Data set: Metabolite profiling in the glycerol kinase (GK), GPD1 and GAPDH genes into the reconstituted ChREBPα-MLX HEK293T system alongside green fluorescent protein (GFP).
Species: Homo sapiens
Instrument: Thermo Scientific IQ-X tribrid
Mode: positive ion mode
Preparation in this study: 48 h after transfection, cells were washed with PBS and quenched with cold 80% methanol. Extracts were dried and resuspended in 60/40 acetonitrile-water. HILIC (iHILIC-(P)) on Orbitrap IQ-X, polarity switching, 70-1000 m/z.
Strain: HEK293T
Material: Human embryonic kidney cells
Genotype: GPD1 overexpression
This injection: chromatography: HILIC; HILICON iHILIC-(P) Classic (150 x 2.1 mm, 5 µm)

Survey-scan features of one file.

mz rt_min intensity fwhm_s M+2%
221.114 6.84 1.0e5 6 -
306.264 6.84 9.9e4 15 -
316.187 6.84 9.8e4 8 -
155.082 6.84 9.6e4 6 -
169.098 6.84 9.4e4 14 -
226.181 6.84 9.3e4 12 -
332.146 6.84 9.3e4 12 -
279.048 6.84 9.2e4 5 -
304.151 6.84 9.0e4 9 -
290.172 6.84 8.7e4 6 -
310.202 6.84 8.4e4 11 -
141.066 6.84 8.2e4 20 -
104.073 6.84 8.2e4 8 -
146.027 6.84 8.1e4 14 -
142.087 6.84 8.0e4 17 -
407.179 6.84 7.9e4 6 -
369.225 6.84 7.6e4 11 -
402.145 6.84 7.6e4 6 -
71.061 6.84 7.5e4 5 -
120.102 6.84 7.4e4 15 -
113.108 6.84 7.1e4 8 -
224.128 6.84 7.1e4 11 -
165.114 6.84 7.1e4 9 -
198.076 6.84 6.7e4 8 -
185.092 6.84 6.7e4 9 -
186.076 6.84 6.7e4 14 -
247.104 6.84 6.5e4 6 -
280.097 6.84 6.4e4 6 -
170.082 6.84 6.1e4 8 -
186.124 6.84 5.7e4 8 -
272.126 6.84 5.7e4 8 -
283.096 6.84 5.7e4 9 -
129.074 6.84 5.6e4 8 -
247.094 6.84 5.6e4 6 -
109.076 6.84 5.0e4 9 -
89.071 6.84 4.8e4 9 -
80.049 6.84 4.8e4 15 -
266.124 6.87 1.5e5 9 -
117.068 6.87 1.2e5 9 -
751.096 6.92 7.2e5 7 29
